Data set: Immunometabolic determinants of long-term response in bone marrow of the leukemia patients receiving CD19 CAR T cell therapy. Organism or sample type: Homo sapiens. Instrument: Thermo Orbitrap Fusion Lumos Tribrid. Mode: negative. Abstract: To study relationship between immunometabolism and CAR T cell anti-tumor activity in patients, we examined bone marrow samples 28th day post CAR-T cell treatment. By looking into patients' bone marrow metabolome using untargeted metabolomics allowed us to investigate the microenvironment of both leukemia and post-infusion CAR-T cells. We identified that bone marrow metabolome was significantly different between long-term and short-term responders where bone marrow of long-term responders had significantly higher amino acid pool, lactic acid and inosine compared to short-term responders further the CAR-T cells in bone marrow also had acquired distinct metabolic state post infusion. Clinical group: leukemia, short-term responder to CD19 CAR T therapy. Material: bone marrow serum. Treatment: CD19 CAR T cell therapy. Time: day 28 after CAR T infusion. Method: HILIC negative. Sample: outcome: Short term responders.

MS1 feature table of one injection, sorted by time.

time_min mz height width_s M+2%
4.87 170.9969 1.8e5 24 -
4.87 201.1132 1.5e5 31 -
4.87 147.0663 1.3e5 40 -
4.88 116.9336 9.5e4 15 -
4.88 132.8678 8.1e4 51 -
4.88 97.0407 7.7e4 54 -
4.90 178.2974 1.3e5 6 -
4.91 375.1791 8.7e4 22 -
4.92 177.0227 6.2e5 32 -
4.92 179.0381 3.2e5 33 -
4.92 147.9465 1.6e5 55 -
4.92 173.0819 1.3e5 21 -
4.92 636.3507 1.2e5 29 -
4.92 116.9326 1.2e5 18 -
4.92 219.0775 1.1e5 57 -
4.92 284.0832 9.2e4 32 -
4.92 612.2620 8.2e4 42 -
4.92 464.3149 7.6e4 21 -
4.93 265.0748 2.8e5 84 -
4.93 159.0564 1.4e5 15 -
4.93 111.0312 1.2e5 65 -
4.96 156.9909 9.7e4 51 -
4.97 142.0202 1.1e5 49 -
4.98 269.0819 1.2e5 46 -
4.99 436.2838 7.2e4 14 -
5.00 557.3213 2.8e5 55 -
5.00 194.9886 9.6e4 57 -
5.00 226.9785 7.6e4 42 -
5.00 532.3000 7.0e4 35 -
5.01 530.3024 2.2e5 39 -
5.01 83.0251 9.5e4 45 -
5.02 217.0288 2.9e5 14 -
5.02 622.3737 7.3e4 15 -
5.02 364.2623 6.6e4 5 -
5.03 185.0432 1.7e5 14 -
5.06 178.2966 1.5e5 7 -
5.06 125.9000 7.4e4 25 -
5.07 408.0584 3.0e5 12 -
5.07 598.3735 2.1e5 16 -
5.07 120.0203 2.0e5 36 -
5.07 103.0421 1.2e5 15 -
5.08 626.4046 7.0e4 8 -
5.09 602.3475 4.8e5 23 -
5.11 508.3411 6.2e5 20 5
5.11 164.0577 2.8e5 11 -
5.11 154.0986 2.4e5 44 -
5.11 604.3623 1.6e5 25 -
5.11 528.3100 1.3e5 22 -
5.11 103.0431 1.0e5 13 -
5.12 380.0978 8.9e4 26 -
5.13 506.3254 5.2e5 23 -
5.13 123.9020 2.0e5 69 -
5.13 74.0328 7.3e4 42 -
5.14 568.3626 2.0e5 23 -
5.14 494.3257 7.3e4 9 -
5.15 579.3505 7.8e5 27 -
5.15 504.3100 6.8e5 27 -
5.15 183.0523 1.5e5 10 -
5.15 110.0360 7.1e4 19 -
5.17 73.0310 8.7e4 12 -
5.20 106.0410 8.4e5 26 -
5.20 341.9661 4.5e5 31 -
5.20 524.2787 2.2e5 34 -
5.20 279.6142 1.5e5 10 -
5.20 407.1691 1.4e5 45 -
5.23 95.0251 9.4e5 44 -
5.24 482.3159 1.3e5 22 -
5.24 509.2888 7.4e4 5 -
5.25 540.3312 1.5e5 14 -
5.25 225.1860 1.4e5 5 -
5.25 501.2822 1.2e5 20 -
5.26 787.5977 1.9e5 3 -
5.29 109.0409 1.3e6 2 -
5.29 761.5818 1.1e6 3 13
5.29 157.0619 1.0e6 24 -
5.29 759.5668 7.9e5 4 -
5.29 685.5302 1.1e5 4 -
5.29 687.5452 1.1e5 3 -
5.29 329.0992 1.0e5 12 -
5.29 223.1702 9.1e4 4 -
5.30 137.0356 3.0e5 12 -
5.30 432.3123 1.7e5 4 -
5.30 747.5668 1.3e5 4 -
5.30 540.3677 7.9e4 8 -
5.31 197.0680 1.1e6 9 -
5.32 500.2790 4.7e5 33 -
5.32 733.5514 4.2e5 4 -
5.32 731.5354 9.0e4 3 -
5.32 411.2028 8.6e4 5 -
5.32 305.0546 7.7e4 4 -
5.32 332.0737 7.2e4 14 -
5.33 526.3155 2.0e5 9 -
5.33 603.4277 1.1e5 4 -
5.33 159.0299 1.1e5 124 -
5.34 232.0285 1.0e6 7 4
5.34 172.9579 2.0e5 8 -
5.35 307.1036 1.2e5 13 -
5.35 197.1547 8.4e4 5 -
5.35 154.9474 7.1e4 9 -
5.36 310.1158 1.2e5 7 -
5.37 335.1156 1.9e5 7 -
5.37 285.1260 7.9e4 6 -
5.37 262.9864 7.1e4 6 -
5.38 476.2786 9.8e5 12 -
5.38 464.3150 2.0e5 3 -
5.38 327.1450 8.7e4 13 -
5.39 277.0540 7.0e5 15 -
5.39 157.0367 6.8e5 6 -
5.39 538.3519 5.3e5 3 -
5.39 124.1219 5.0e5 11 -
5.39 196.0476 1.1e5 10 -
5.39 300.2004 1.1e5 3 -
5.40 122.0840 4.0e5 14 -
5.40 327.1298 2.3e5 9 -
5.40 226.0567 2.1e5 9 -
5.40 447.3332 1.7e5 13 -
5.40 186.0408 1.4e5 7 -
5.40 114.0308 9.8e4 7 -
5.40 419.3019 9.2e4 12 -
5.40 173.0455 7.6e4 16 -
5.41 217.0423 7.6e5 15 -
5.41 143.0350 1.6e5 18 -
5.41 351.1106 9.6e4 7 -
5.41 94.9950 8.2e4 50 -
5.42 332.0206 9.2e5 12 -
5.42 206.0822 8.4e5 5 -
5.42 207.0856 6.2e5 5 -
5.42 206.0670 2.3e5 12 -
5.42 223.0882 2.3e5 11 -
5.42 251.0771 1.8e5 13 -
5.42 209.0666 1.4e5 12 -
5.42 457.2448 1.2e5 13 -
5.42 286.1525 7.6e4 13 -
5.43 628.3620 1.9e5 4 -
5.43 277.1557 1.8e5 4 -
5.43 608.3942 1.2e5 3 -
5.43 253.0930 1.1e5 14 -
5.43 630.3781 9.8e4 3 -
5.43 473.2397 7.3e4 10 -
5.43 389.2912 6.7e4 108 -
5.44 626.3473 4.0e5 3 -
5.44 171.1391 1.5e5 3 -
5.44 236.0929 1.5e5 6 -
5.44 552.3095 6.8e4 3 -
5.44 604.3623 1.0e6 3 11
5.44 528.3100 6.2e5 4 -
5.44 530.3254 2.2e5 4 -
5.45 193.0699 1.3e5 8 -
5.45 202.1084 9.6e4 6 -
5.45 192.0667 9.5e4 11 -
5.46 280.6220 1.5e5 4 -
5.46 100.0040 8.0e4 18 -
5.46 169.1234 7.5e4 7 -
5.47 267.1085 1.2e6 9 -
5.47 494.3256 2.8e5 4 -
5.47 112.9884 2.7e5 21 -
5.47 600.3319 1.5e5 3 -
5.47 135.0121 1.3e5 9 -
5.47 89.0263 9.5e4 23 -
5.47 245.1031 8.2e4 23 -
5.48 568.3625 9.1e5 4 8
5.48 124.1219 5.9e5 33 -
5.48 464.3150 3.0e5 2 -
5.48 178.2960 2.2e5 3 -
5.48 116.0717 1.2e5 81 -
5.49 129.0193 3.1e5 6 -
5.49 81.0458 2.1e5 25 -
5.49 462.2997 1.9e5 2 -
5.49 566.3467 1.8e5 4 -
5.49 280.2363 1.5e5 17 -
5.49 561.3795 1.4e5 2 -
5.49 248.0800 1.2e5 10 -
5.49 234.9758 1.2e5 26 -
5.49 224.0693 1.1e5 2 -
5.49 78.9590 1.0e5 6 -
5.49 564.3308 9.2e4 3 -
5.50 98.0360 7.6e5 7 -
5.50 179.0561 6.4e5 7 -
5.50 293.0491 6.2e5 7 -
5.50 524.2786 6.0e5 2 -
5.50 119.0349 4.7e5 255 -
5.50 172.0979 4.1e5 7 -
5.50 566.3828 3.0e5 2 -
5.50 537.3315 2.8e5 3 -
5.50 576.3313 2.4e5 3 -
5.50 161.0456 2.3e5 85 -
5.50 179.0382 2.1e5 31 -
5.50 495.2734 1.8e5 3 -
5.50 267.0721 1.7e5 7 -
5.50 145.0506 1.3e5 20 -
5.50 125.0356 1.3e5 50 -
5.50 138.5864 1.1e5 2 -
5.50 130.0873 1.1e5 16 -
5.50 497.1675 9.8e4 9 -
5.50 492.3460 9.6e4 3 -
5.50 157.1234 8.8e4 19 -
5.50 138.0309 8.1e4 28 -
5.50 409.2363 8.0e4 3 -
5.50 269.0879 7.7e4 5 -
5.50 303.2331 7.4e4 3 -
5.50 287.9756 7.3e4 28 -
5.50 138.5897 6.8e4 3 -
5.51 500.2787 1.2e6 2 -
5.51 598.3735 2.6e5 3 -
5.51 502.2936 1.8e5 3 -
5.51 636.3505 1.8e5 3 -
5.51 530.3023 1.8e5 3 40
5.51 557.3211 1.6e5 3 -
5.51 397.2234 8.2e4 2 -
5.52 540.3313 6.0e5 3 -
5.52 436.2837 5.3e5 2 -
5.52 466.2942 2.4e5 3 -
5.52 211.0612 6.8e4 8 -
5.53 540.3676 6.1e5 2 -
5.53 217.0298 2.2e5 7 -
5.53 466.3306 2.1e5 2 -
5.53 570.3420 1.1e5 7 -
5.53 350.1507 1.1e5 3 -
5.54 215.0327 6.2e5 7 -
5.54 108.0203 7.7e4 5 -
5.55 526.3157 8.1e5 3 18
5.55 452.2787 7.7e5 3 -
5.55 186.0560 7.3e4 6 -
5.56 526.2937 6.6e5 3 -
5.56 242.0518 1.9e5 7 -
5.56 250.9515 1.8e5 5 -
5.56 265.0190 1.5e5 7 -
5.56 214.0217 9.0e4 5 -
5.56 288.0087 7.4e4 6 -
5.57 170.0823 2.2e5 8 -
5.57 303.2330 8.7e4 3 -
5.57 502.2935 7.1e5 2 -
5.57 134.8946 1.8e5 15 -
5.57 160.9356 1.3e5 16 -
5.57 213.0171 8.9e4 12 -
5.57 142.0662 7.1e4 7 -
5.57 296.0998 6.6e4 9 -
5.58 431.0986 1.9e5 3 -
5.58 498.2631 1.7e5 2 -
5.58 467.1562 1.1e5 3 -
5.58 116.9322 6.8e4 5 -
5.59 319.1399 7.4e4 3 -
5.60 558.2818 1.4e5 2 -
5.60 598.3736 1.4e5 3 -
5.60 583.2570 1.0e5 4 -
5.60 165.0921 9.3e4 4 -
5.60 226.9785 7.4e4 19 -
5.61 474.2630 1.4e5 2 -
5.63 281.0878 2.5e5 18 -
5.63 320.1140 1.4e5 7 -
5.65 216.0335 2.6e5 6 -
5.65 446.2915 1.2e5 3 -
5.66 457.2365 9.9e4 3 -
5.66 270.0049 8.8e4 10 -
5.66 496.3049 7.3e4 4 -
5.67 469.1718 1.4e5 4 -
5.67 214.0769 9.7e4 13 -
5.67 355.0989 7.2e4 6 -
5.67 349.0818 6.9e4 7 -
5.68 245.0932 1.5e5 3 -
5.68 215.0731 4.0e5 13 -
5.68 581.2414 3.0e5 3 -
5.68 570.3420 2.1e5 4 -
5.68 273.0006 1.8e5 13 -
5.68 129.0364 8.3e4 11 -
5.68 242.9579 7.0e4 9 -
5.69 241.0749 1.4e5 15 -
5.69 433.2363 8.5e4 3 -
5.69 163.0068 7.5e4 13 -
5.71 254.6230 7.8e5 2 -
5.71 510.2536 2.9e5 2 -
5.71 185.9626 2.0e5 19 -
5.72 277.0052 2.3e5 14 -
5.72 331.1764 2.0e5 2 -
5.72 196.9943 1.1e5 20 -
5.72 195.0523 1.0e5 7 -
5.72 141.0921 8.3e4 3 -
5.73 117.9286 3.8e5 22 -
5.73 194.9058 3.7e5 14 -
5.73 272.8832 2.2e5 9 -
5.73 350.1084 1.5e5 5 -
5.73 232.9247 1.4e5 14 -
5.73 208.9346 1.4e5 13 -
5.73 180.0527 1.3e5 4 -
5.73 227.1037 1.1e5 2 -
5.73 235.9536 9.3e4 11 -
5.73 216.8537 8.0e4 10 -
5.73 286.9120 7.8e4 7 -
5.73 306.0821 6.9e4 4 -
5.74 217.0030 3.0e5 22 -
5.74 568.1326 2.7e5 3 -
5.74 128.0465 2.6e5 6 -
5.74 469.1719 2.2e5 2 -
5.74 103.0349 1.3e5 3 -
5.74 392.1000 9.1e4 3 -
5.75 304.0804 1.2e5 3 -
5.75 134.0611 8.8e4 3 -
5.75 161.0819 6.7e4 6 -
5.76 313.1196 1.6e5 3 -
5.76 533.2852 1.2e5 3 -
5.76 497.2761 1.0e5 2 -
5.77 73.0294 9.0e5 7 -
5.77 255.6308 4.5e5 2 -
5.77 512.2694 2.4e5 2 -
5.77 511.3030 1.8e5 2 -
5.77 548.2329 1.7e5 2 -
5.77 158.0823 1.6e5 4 -
5.77 574.3366 1.6e5 3 -
5.77 530.3103 1.6e5 3 -
5.77 506.2658 9.9e4 3 -
5.78 507.2240 2.8e5 2 -
5.78 246.0442 1.6e5 4 -
5.78 557.1227 1.6e5 2 -
5.79 514.2847 9.7e5 2 -
5.79 269.1507 5.9e5 3 -
5.79 172.9579 2.0e5 20 -
5.79 328.1624 1.6e5 3 -
5.79 254.0631 8.1e4 17 -
5.79 583.2572 1.4e5 3 -
5.79 193.0618 1.1e5 4 -
5.80 310.1872 1.0e6 3 -
5.80 185.0431 8.3e5 14 -
5.80 222.1347 8.1e5 3 -
5.80 188.0177 3.1e5 4 -
5.80 266.1609 2.1e5 3 -
5.80 154.0371 2.0e5 10 -
5.80 261.0292 2.0e5 12 -
5.80 269.1355 1.8e5 3 -
5.80 147.0663 1.7e5 10 -
5.80 111.0312 1.5e5 11 -
5.80 245.0433 1.2e5 4 -
5.80 295.1146 1.0e5 15 -
5.80 223.0643 7.5e4 6 -
5.81 144.0455 5.0e5 3 -
5.81 190.0543 3.2e5 4 -
5.81 202.9653 1.3e5 6 -
5.81 251.0207 9.9e4 4 -
5.81 123.0200 9.1e4 15 -
5.81 213.0380 8.9e4 14 -
5.82 188.0353 7.4e5 3 -
5.82 166.0179 3.2e5 11 -
5.82 465.2499 1.7e5 3 -
5.82 305.0559 1.5e5 5 -
5.82 242.1164 7.1e4 4 -
5.83 73.0296 7.4e5 2 -
5.83 94.9807 5.0e5 10 -
5.83 528.1355 1.3e5 2 -
5.83 179.0462 8.6e4 4 -
5.83 76.9700 7.0e4 7 -
5.84 101.0245 6.4e5 7 -
5.84 208.9346 3.7e5 2 -
5.84 160.9987 2.2e5 3 -
5.84 114.9340 1.7e5 22 -
5.84 146.9659 1.7e5 3 -
5.84 210.9315 1.3e5 2 -
5.84 162.9957 6.8e4 2 -
5.85 119.9469 1.6e5 3 -
5.85 239.0093 1.1e5 2 -
5.85 216.8537 1.0e5 3 -
5.85 118.9269 1.0e5 22 -
5.85 209.9690 9.4e4 3 -
5.85 224.9167 8.3e4 3 -
5.85 271.1188 6.6e4 2 -
5.86 257.1507 3.1e5 2 -
5.86 79.9573 1.8e5 9 -
5.86 322.0934 1.6e5 2 -
5.86 236.9529 1.2e5 4 -
5.86 161.9137 7.9e4 3 -
5.87 176.0387 1.1e6 3 -
5.87 263.9498 6.3e5 3 -
5.87 153.8686 5.0e5 4 -
5.87 249.0881 4.0e5 3 -
5.87 307.1189 4.0e5 3 -
5.87 194.9059 3.3e5 6 -
5.87 155.8657 3.2e5 4 -
5.87 170.8333 3.0e5 4 -
5.87 159.1027 2.7e5 3 -
5.87 227.0441 2.4e5 4 -
5.87 261.0074 2.2e5 3 -
5.87 213.0171 2.2e5 4 -
5.87 215.0327 2.1e5 4 -
5.87 223.0288 2.0e5 3 -
5.87 265.9470 1.9e5 4 -
5.87 156.0666 1.8e5 3 -
5.87 225.0260 1.8e5 3 -
5.87 168.8362 1.7e5 4 -
5.87 201.8020 1.7e5 3 -
5.87 163.0401 1.6e5 3 -
5.87 172.8305 1.5e5 4 -
5.87 169.8340 1.5e5 5 -
5.87 167.8367 1.3e5 4 -
5.87 182.9500 1.2e5 3 -
5.87 138.8900 1.2e5 5 -
5.87 150.8867 1.1e5 2 -
5.87 190.0510 1.1e5 2 -
5.87 371.1049 9.0e4 3 -
5.87 152.8837 8.8e4 3 -
5.87 267.1351 8.3e4 3 -
5.87 229.0411 8.2e4 3 -
5.87 200.0332 7.7e4 4 -
